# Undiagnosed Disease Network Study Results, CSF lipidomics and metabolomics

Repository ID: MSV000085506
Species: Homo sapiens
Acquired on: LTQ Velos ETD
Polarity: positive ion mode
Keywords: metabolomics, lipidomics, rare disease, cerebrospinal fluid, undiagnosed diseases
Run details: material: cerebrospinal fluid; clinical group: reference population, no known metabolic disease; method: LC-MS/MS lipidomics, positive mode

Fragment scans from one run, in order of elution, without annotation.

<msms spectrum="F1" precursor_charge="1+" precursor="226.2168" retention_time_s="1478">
<mz>100.1239 123.1025 126.1607 141.1324 150.1337 152.1235 154.1352 165.1681 166.1190 167.1573 169.1510 184.1513 185.1125 192.1858 197.1339 198.1898 208.1820 209.2553</mz>
<h>897 158 54 613 194 16 20 14 1000 608 61 72 57 30 14 15 340 130</h>
</msms>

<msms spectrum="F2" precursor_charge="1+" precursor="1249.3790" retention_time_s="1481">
<mz>131.9557 149.0456 160.8329 163.0608 170.1932 195.1955 207.0711 223.0643 224.0645 225.0415 237.0801 238.0811 239.0764 281.0536 282.0108 311.0992 322.1605 465.1442 541.2286 582.9753 684.7020 755.2496</mz>
<h>24 58 23 40 28 23 61 136 31 30 1000 165 89 39 22 48 24 27 26 25 25 27</h>
</msms>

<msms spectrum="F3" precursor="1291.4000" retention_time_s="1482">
<mz>353.2265 596.1110 737.8732 857.1307 864.9370 909.8553 957.9596 972.5821 976.5737 991.2231 997.9671 1021.5784 1033.3075 1037.1003 1052.8479 1086.1130 1141.5588 1145.0366 1172.6266 1181.6587 1188.0533 1189.7684 1201.7372 1206.6697 1228.2799 1229.0977 1233.2346 1234.4659 1238.9730 1243.0358 1246.5923 1248.9346 1254.1660 1271.9203 1272.8290 1274.0630</mz>
<h>81 122 118 128 120 190 56 101 282 159 386 134 228 202 354 260 91 335 95 250 458 117 64 366 142 302 202 77 311 213 206 132 1000 214 500 192</h>
</msms>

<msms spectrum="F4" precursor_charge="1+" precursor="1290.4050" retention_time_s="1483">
<mz>486.4029 596.2463 622.6105 837.7578 929.1025 929.9871 990.1922 1141.0190 1146.9276 1152.4435 1160.0815 1161.7303 1162.7804 1168.4218 1176.0461 1184.3228 1189.2460 1200.8199 1208.9783 1227.5944 1232.3834 1237.1669 1239.8971 1242.1007 1245.8126 1246.9491 1253.6154 1256.5448 1259.3884 1273.0077 1274.2133</mz>
<h>284 92 367 217 994 204 115 302 84 316 213 68 142 317 1000 229 401 139 560 96 187 154 303 790 137 138 927 445 541 121 189</h>
</msms>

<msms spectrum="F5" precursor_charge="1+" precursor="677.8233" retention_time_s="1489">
<mz>263.2109 281.3358 291.3177 309.1087 341.3208 342.3642 344.1245 425.2880 438.4625 439.5290 478.4937 491.2498 507.6620 529.4057 533.4287 535.3334 547.4406 563.8981 565.4438 590.2067 593.1272 615.1369 616.0526 617.6389 618.5673 619.4830 620.4128 621.5759 641.4101 642.8196 647.7836 659.6862 660.8371 661.5547 663.7492 669.7708</mz>
<h>13 24 24 22 620 42 12 12 28 23 15 14 13 10 10 14 19 13 13 12 36 17 13 73 23 40 11 23 26 1000 56 692 666 528 13 19</h>
</msms>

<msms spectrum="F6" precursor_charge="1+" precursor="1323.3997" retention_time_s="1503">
<mz>149.0455 163.0616 181.0717 189.8936 207.0329 207.0701 221.0847 222.0815 223.0645 224.0650 225.0433 237.0802 238.0805 281.0514 290.9499 299.0652 311.0988 338.8752 341.0231 355.0705 408.3873 418.9036 422.6555 496.6031 511.4784 585.9213 713.4197 756.7336 850.4471 855.2766 930.2945 1037.2146 1114.0717 1228.6936</mz>
<h>23 54 14 12 26 72 27 15 114 17 58 1000 191 25 11 15 63 12 17 26 13 11 13 14 13 13 16 14 12 13 12 14 15 10</h>
</msms>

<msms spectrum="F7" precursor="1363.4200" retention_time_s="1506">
<mz>284.9762 486.3215 563.2529 623.4677 783.4492 943.1399 986.8042 1001.4402 1016.5244 1023.9448 1035.7986 1081.6238 1098.8988 1158.3711 1183.9949 1213.5242 1245.2704 1260.2837 1261.9235 1278.4061 1288.6237 1290.9315 1294.7139 1300.3718 1302.9375 1304.0338 1304.6490 1306.1304 1316.1996 1319.0291 1327.1907 1327.8199 1343.7905 1344.7583 1345.8561 1347.2164</mz>
<h>317 547 285 140 153 156 161 390 235 346 249 197 271 240 152 154 254 163 180 460 469 714 201 285 671 510 465 157 370 249 210 349 147 1000 898 230</h>
</msms>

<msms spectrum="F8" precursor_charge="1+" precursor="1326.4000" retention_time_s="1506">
<mz>151.1459 201.0326 237.0800 238.0808 239.0777 286.7319 360.1843 422.5020 609.5217 767.8041 917.4448 1263.1882 1308.0474</mz>
<h>64 70 1000 267 244 64 70 62 78 68 73 70 85</h>
</msms>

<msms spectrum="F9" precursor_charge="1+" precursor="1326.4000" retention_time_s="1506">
<mz>980.4929 981.3235 1053.4086 1054.4594 1055.4203 1275.5739 1276.5233 1277.3840</mz>
<h>11 11 16 12 34 26 215 1000</h>
</msms>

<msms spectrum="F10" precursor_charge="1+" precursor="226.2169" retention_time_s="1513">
<mz>86.1149 123.1374 140.1292 141.1168 144.1474 154.1840 155.1698 164.9057 166.0640 168.2112 169.1527 180.1470 184.1510 191.2143 207.2020 208.2014 209.1745</mz>
<h>970 219 118 604 17 20 58 59 1000 247 79 62 108 23 27 317 207</h>
</msms>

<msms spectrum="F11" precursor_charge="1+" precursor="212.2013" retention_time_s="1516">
<mz>59.0110 59.9989 72.0862 85.1008 100.1259 100.8688 110.0778 113.1250 114.1373 118.0452 126.0997 128.0960 136.0090 136.9617 138.1164 139.1707 141.0878 141.9289 150.1956 153.1393 154.1456 156.0872 166.2065 168.1892 169.2154 170.1853 177.1421 178.0547 182.9155 192.2112 195.2037 212.2031</mz>
<h>6 6 390 9 481 6 5 9 9 9 76 14 10 11 11 12 471 21 10 168 88 11 28 14 71 77 18 6 6 5 109 1000</h>
</msms>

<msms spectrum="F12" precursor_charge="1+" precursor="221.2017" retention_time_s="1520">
<mz>112.9682 125.1389 133.1644 151.1730 161.0389 162.0018 163.1794 164.1844 173.2228 175.1299 177.2155 179.2274 180.1744 193.2030 203.1888 204.1921</mz>
<h>93 45 47 149 256 394 278 149 150 193 141 251 65 245 1000 350</h>
</msms>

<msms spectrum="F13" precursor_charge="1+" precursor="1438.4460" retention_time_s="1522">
<mz>577.7974 988.9695 1076.9086 1126.1621 1129.9741 1139.9349 1151.8877 1236.8734 1245.6199 1305.6530 1309.7985 1324.3942 1348.0126 1352.8135 1353.6355 1354.6548 1365.5693 1372.0624 1372.9594 1376.7946 1404.5021 1416.6429 1422.4575</mz>
<h>330 196 174 381 249 767 365 252 724 233 1000 136 239 134 73 438 86 419 677 180 85 266 738</h>
</msms>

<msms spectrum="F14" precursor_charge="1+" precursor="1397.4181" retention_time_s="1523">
<mz>113.0752 143.0918 163.0618 163.0969 168.8384 183.1239 207.0708 216.1295 223.0648 225.0466 237.0802 238.0802 239.0757 281.0535 299.0624 311.0956 367.7654 1025.8041</mz>
<h>34 34 61 33 37 36 58 33 116 56 1000 200 63 47 45 60 37 36</h>
</msms>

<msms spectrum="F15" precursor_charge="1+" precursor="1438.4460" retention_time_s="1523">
<mz>601.0903 658.6812 991.4019 1026.4806 1086.8005 1152.5200 1172.9371 1185.9106 1222.9955 1225.2111 1243.2162 1245.9338 1252.1217 1271.9814 1272.7626 1275.5691 1306.7968 1322.4674 1335.3282 1342.5580 1353.3196 1374.1074 1374.7087 1380.4392 1383.0890 1386.5725 1387.7020 1394.7771 1396.2611 1398.5249 1403.1963 1419.7935 1421.0289 1421.6509</mz>
<h>200 287 299 69 222 118 157 66 54 262 201 85 425 182 418 93 335 449 120 388 1000 215 394 336 286 130 134 142 139 107 114 223 82 278</h>
</msms>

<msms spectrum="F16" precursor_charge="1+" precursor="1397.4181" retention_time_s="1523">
<mz>108.0231 117.0634 127.1622 149.0458 163.0612 207.0318 207.0694 223.0640 225.0437 237.0800 238.0809 243.7294 281.0550 299.0639 311.0992 350.2894 410.4213 415.2409 440.9748 508.1460 520.1615 569.7534 671.0164 747.0041 860.0863 1047.2616 1315.6510 1371.6006</mz>
<h>16 20 18 44 47 24 82 115 32 1000 149 16 23 30 46 17 16 19 17 19 17 18 20 16 19 19 18 16</h>
</msms>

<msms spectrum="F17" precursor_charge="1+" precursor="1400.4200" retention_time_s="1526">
<mz>160.1536 181.9836 207.0702 221.0903 223.0637 228.2423 230.0193 237.0803 238.0809 239.0747 278.2329 388.0107 437.8757 458.3562 490.4461 572.4302 602.9186 932.0667 1303.0420 1324.2098 1333.6396 1349.5414</mz>
<h>43 68 71 67 85 49 59 1000 232 169 51 55 46 60 55 58 47 61 56 57 61 46</h>
</msms>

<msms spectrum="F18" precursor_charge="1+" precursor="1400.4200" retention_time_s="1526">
<mz>1054.4128 1055.3572 1127.5988 1128.3428 1129.2990 1337.2479 1349.1313 1350.5513 1351.4103</mz>
<h>13 13 13 22 46 19 28 343 1000</h>
</msms>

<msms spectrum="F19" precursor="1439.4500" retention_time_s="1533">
<mz>407.9635 537.2269 732.6553 812.7567 863.6439 947.6083 984.5427 1043.8696 1049.4220 1089.8777 1098.7955 1105.9817 1121.5189 1122.8964 1151.6321 1172.6285 1212.2333 1230.9999 1236.0851 1273.1598 1307.4999 1308.2977 1343.1145 1347.8027 1352.2606 1354.1016 1355.1179 1357.4734 1371.9833 1378.5560 1379.3655 1381.1307 1391.2568 1403.9161 1421.5597 1425.3911</mz>
<h>211 115 102 134 103 170 168 174 213 260 127 266 114 232 101 174 223 190 99 219 185 281 262 115 154 1000 276 104 131 116 196 255 173 281 491 114</h>
</msms>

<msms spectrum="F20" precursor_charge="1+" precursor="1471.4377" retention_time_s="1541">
<mz>207.0705 213.9353 223.0632 225.0469 237.0802 238.0812 239.0753 289.1967 323.0150 410.4308 472.9582 512.6798 600.7506 784.0308 875.2330 927.9105</mz>
<h>63 53 102 67 1000 150 64 55 51 47 53 56 50 54 48 53</h>
</msms>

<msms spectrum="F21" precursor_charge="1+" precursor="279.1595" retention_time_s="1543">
<mz>149.0239 279.1572</mz>
<h>1000 49</h>
</msms>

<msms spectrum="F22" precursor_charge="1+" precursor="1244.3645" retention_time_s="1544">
<mz>357.2958 419.3334 973.6931 989.4942 1006.0707 1055.4720 1084.9781 1095.3235 1095.9607 1098.7738 1109.1849 1133.0179 1155.7657 1159.7910 1167.8888 1174.0509 1182.5270 1187.0634 1188.9670 1192.4447 1208.8479 1209.8469 1212.9406 1215.1322 1218.0997 1227.0251 1228.0289</mz>
<h>111 95 101 118 197 305 59 216 98 260 68 139 1000 108 159 321 509 84 225 297 275 90 439 748 300 351 693</h>
</msms>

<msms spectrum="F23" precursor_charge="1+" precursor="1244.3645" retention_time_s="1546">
<mz>375.4203 436.4695 597.4489 654.5207 711.6725 755.6179 804.9536 834.7805 836.5523 895.8586 901.5964 909.6795 926.1130 941.4363 973.8610 984.3807 1057.7072 1073.2926 1076.7935 1092.0387 1112.2980 1112.9335 1149.8391 1153.8698 1159.2712 1160.0016 1185.6643 1186.9653 1197.1343 1198.9000 1207.9081 1208.6743 1214.0461 1224.9312 1226.1096 1227.0472</mz>
<h>49 49 103 72 71 133 54 35 93 111 76 92 78 39 56 67 55 68 33 86 121 165 33 46 37 48 41 48 200 129 31 31 62 30 459 1000</h>
</msms>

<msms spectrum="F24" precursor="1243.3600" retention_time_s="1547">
<mz>638.7216 795.8644 879.7836 881.8666 898.6781 935.8813 977.0528 985.7963 989.7661 1068.8826 1069.6193 1071.0508 1080.9777 1084.5627 1097.9259 1109.3064 1111.8491 1123.6327 1131.9197 1153.7838 1158.6942 1183.2239 1184.0848 1185.1289 1189.8948 1192.6591 1195.9152 1197.4952 1198.7052 1203.1351 1206.0579 1207.1891 1209.8788 1225.0452 1225.9628 1226.6191</mz>
<h>99 253 250 101 74 98 66 162 119 86 133 141 151 222 107 72 355 64 148 192 225 180 257 147 69 187 99 102 316 134 94 331 99 936 1000 64</h>
</msms>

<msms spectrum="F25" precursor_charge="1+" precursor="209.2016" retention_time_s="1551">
<mz>111.1322 124.1035 133.0880 135.1693 138.1085 149.0694 152.0873 153.1867 166.9377 168.0011 181.2036 182.2273 191.0444 192.2360 206.2310</mz>
<h>22 175 32 33 75 653 607 144 660 48 51 923 1000 289 34</h>
</msms>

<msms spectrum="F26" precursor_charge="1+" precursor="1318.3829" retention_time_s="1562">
<mz>297.1696 373.1241 719.8232 870.9504 968.1273 979.6358 992.9881 1019.8813 1021.8263 1034.9716 1042.0652 1057.8636 1078.7339 1097.3317 1102.7902 1120.8030 1157.7933 1169.3711 1177.8868 1185.3875 1229.0510 1233.7277 1245.6433 1255.9823 1258.8356 1259.8064 1265.2180 1268.8933 1270.9026 1275.1407 1278.8469 1281.8257 1295.2660 1300.9891 1301.9733</mz>
<h>291 157 241 376 119 257 265 372 139 127 410 306 223 105 370 350 488 296 100 311 165 163 279 205 338 223 102 246 59 163 200 185 74 143 1000</h>
</msms>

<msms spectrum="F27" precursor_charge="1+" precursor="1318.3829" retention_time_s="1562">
<mz>423.3400 585.2610 705.2302 840.6699 933.9834 936.8009 959.8380 976.9255 1000.9700 1010.8654 1079.5829 1086.2203 1151.3955 1157.1431 1157.9257 1184.7734 1188.4608 1233.2845 1254.8113 1257.8785 1258.6974 1261.2158 1262.0994 1263.0443 1264.4329 1267.0706 1274.8180 1282.1322 1299.1936 1300.0668 1301.1400 1301.9777</mz>
<h>205 151 496 211 101 155 221 415 141 75 475 141 173 294 437 333 286 97 192 347 466 212 217 156 313 181 158 74 262 1000 188 366</h>
</msms>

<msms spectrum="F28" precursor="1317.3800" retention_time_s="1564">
<mz>533.6766 877.9535 962.5585 1027.4091 1032.4657 1041.7146 1131.1251 1183.9563 1213.7356 1253.8054 1261.6282 1266.9796 1272.3099 1280.3876 1292.6743 1299.0564 1299.9917</mz>
<h>247 148 226 363 717 338 454 253 377 1000 374 207 699 327 598 657 822</h>
</msms>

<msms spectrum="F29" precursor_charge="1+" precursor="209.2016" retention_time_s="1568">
<mz>86.0657 97.1293 121.1496 124.0525 125.1548 138.1101 139.1460 148.9921 151.1355 153.1555 166.1718 167.1188 168.0350 177.0876 181.1754 191.0259 192.2144 209.1994</mz>
<h>26 14 12 116 10 24 222 378 21 58 43 215 12 15 28 496 175 1000</h>
</msms>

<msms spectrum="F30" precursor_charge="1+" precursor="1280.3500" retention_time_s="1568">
<mz>267.2556 281.0074 282.0399 283.0523 295.0739 324.8976 326.8916 341.1044 341.9927 343.0654 343.9995 355.0628 356.0792 357.0797 358.0784 359.0362 369.2300 415.0324 429.0144 430.1262 431.1196 432.1294 433.2253 503.2094 504.0844 505.1440 506.1815 507.0405 578.1737 1024.2572 1195.1263 1224.6931 1244.8435 1246.3411 1262.0499 1263.1439</mz>
<h>66 263 170 148 74 74 95 274 144 133 81 1000 561 487 301 80 68 107 618 515 496 200 74 296 176 497 127 88 130 104 89 73 77 78 237 312</h>
</msms>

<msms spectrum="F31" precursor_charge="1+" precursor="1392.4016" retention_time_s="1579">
<mz>550.1555 665.5378 684.3605 689.5886 751.5471 889.6154 951.9504 1014.8916 1031.9718 1043.0502 1045.1746 1055.8855 1091.1189 1114.2252 1120.2004 1140.9031 1142.1774 1260.8646 1275.5647 1310.7196 1326.2201 1328.1382 1337.0035 1340.8523 1342.6917 1355.8923 1358.4192 1360.9854 1371.2401 1372.2169 1376.0531</mz>
<h>169 320 415 494 278 790 647 276 374 460 1000 360 429 186 995 126 155 311 510 303 299 327 314 227 565 719 770 571 112 182 206</h>
</msms>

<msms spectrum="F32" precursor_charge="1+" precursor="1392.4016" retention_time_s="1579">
<mz>363.1646 369.1321 642.2433 679.1740 967.4546 991.3307 1057.8732 1134.0090 1137.7216 1162.7660 1243.0582 1248.8312 1292.1437 1301.4420 1304.6353 1306.7838 1309.8037 1316.3820 1325.9414 1327.2379 1327.9935 1332.0111 1341.3309 1356.0277 1365.8348 1375.1362</mz>
<h>219 118 220 118 71 138 125 50 182 326 200 129 47 149 169 234 353 77 257 142 36 270 163 54 73 1000</h>
</msms>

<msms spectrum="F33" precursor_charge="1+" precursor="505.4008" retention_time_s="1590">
<mz>179.0827 253.0361 267.1407 269.1546 275.1523 281.2118 282.8707 291.1456 299.1176 305.3033 309.1713 311.2901 317.2159 338.1654 339.0246 359.1929 361.2878 370.4311 378.4247 417.3851 420.2125 428.3219 445.2570 446.0641 447.2896 451.3575 461.3640 465.1162 469.5276 470.2593 487.2454 488.3085 489.2629 490.4681 496.8010 497.4362</mz>
<h>96 359 82 98 55 71 90 69 87 62 64 114 77 72 64 76 59 82 58 78 108 67 574 191 355 86 141 60 81 172 944 935 66 82 1000 825</h>
</msms>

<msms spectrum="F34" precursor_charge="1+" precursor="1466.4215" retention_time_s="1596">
<mz>753.1559 1133.7725 1147.3641 1183.1315 1197.7643 1217.1129 1221.2634 1306.1105 1408.3143 1409.4081 1411.5114 1416.0363 1418.1112 1426.2499 1448.1320 1448.9445 1450.3140 1452.0632</mz>
<h>548 302 1000 554 566 546 157 585 327 179 153 392 358 275 201 355 415 647</h>
</msms>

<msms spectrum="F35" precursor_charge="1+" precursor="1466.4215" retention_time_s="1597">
<mz>811.8536 838.6219 1005.5675 1105.0363 1186.1329 1227.8033 1318.8992 1334.2307 1369.1375 1375.8228 1381.1412 1401.3549 1405.3851 1406.7120 1408.5565 1415.3375 1428.1698 1436.1449</mz>
<h>189 640 96 365 361 502 81 131 664 404 128 546 449 170 615 453 315 1000</h>
</msms>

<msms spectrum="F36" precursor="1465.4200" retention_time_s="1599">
<mz>416.2771 681.7889 797.8235 817.8323 829.8787 857.6476 862.1276 888.0524 1020.8068 1208.9078 1233.5804 1256.7264 1267.8910 1299.2311 1322.4760 1376.1160 1380.8092 1390.6827 1404.6398 1406.5419 1407.7488 1410.3885 1420.7657 1421.9279 1434.9015 1446.5750 1448.0685 1449.0569 1457.4143</mz>
<h>63 243 165 355 466 76 135 223 197 172 144 82 172 124 300 222 428 252 184 269 504 197 253 300 200 1000 317 257 361</h>
</msms>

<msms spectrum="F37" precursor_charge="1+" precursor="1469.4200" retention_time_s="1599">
<mz>915.8547 1008.7827 1019.9939 1047.9366 1059.6964 1097.9227 1111.7639 1113.1921 1120.9365 1147.8367 1262.1888 1282.9039 1294.9490 1326.1982 1351.9366 1375.8549 1381.2854 1383.0214 1384.1272 1398.4979 1405.8789 1408.6633 1409.4175 1410.6270 1411.3281 1426.0295 1431.7253 1433.9836 1435.8323 1438.8702 1450.1453 1450.8098 1451.4906 1452.2245 1453.0197 1455.2657</mz>
<h>114 99 99 133 75 242 105 127 137 81 194 195 211 173 225 75 79 85 1000 81 452 396 179 301 237 175 72 277 276 73 427 153 683 125 243 174</h>
</msms>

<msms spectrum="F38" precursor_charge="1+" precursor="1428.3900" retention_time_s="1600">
<mz>296.7965 325.1160 327.0018 329.0247 341.0139 342.1321 343.0610 343.9283 355.0522 356.0624 356.9896 358.1267 358.9948 369.0349 415.1866 416.0531 417.2378 429.0549 430.0839 431.0883 432.1757 433.1378 503.0670 504.1157 505.0918 506.1150 507.1916 578.4014 581.1851 1342.9114 1358.8994 1373.2532 1393.9670 1409.0977 1409.9491 1411.1774</mz>
<h>57 119 185 83 420 165 157 51 1000 661 622 124 178 47 104 70 71 965 785 899 289 69 355 391 726 98 82 49 60 63 52 101 102 122 127 233</h>
</msms>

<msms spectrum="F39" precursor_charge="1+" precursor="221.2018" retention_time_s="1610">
<mz>109.1277 113.0133 133.0578 147.1806 151.1576 155.1859 161.1276 162.0322 165.1951 172.9818 175.1302 179.2183 193.1316 203.2469 204.1945 208.9622 221.1978</mz>
<h>7 8 5 6 7 6 50 24 16 10 17 16 45 111 47 6 1000</h>
</msms>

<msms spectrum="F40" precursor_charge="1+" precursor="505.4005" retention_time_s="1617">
<mz>253.1207 268.9279 281.0808 283.1159 301.0437 305.2084 321.2855 336.9811 347.8104 357.6697 375.1498 377.2622 401.4246 405.2337 415.1257 417.1778 418.8824 420.1753 421.1747 431.4510 432.3210 441.2603 445.2362 446.2669 447.1793 460.3747 462.0886 463.1375 464.2535 469.3243 483.5185 487.3655 488.3720 496.8713 497.4944 505.4010</mz>
<h>78 53 26 35 37 15 14 18 20 22 19 15 20 26 15 46 32 33 43 26 19 15 110 54 94 16 23 50 21 19 15 298 162 420 146 1000</h>
</msms>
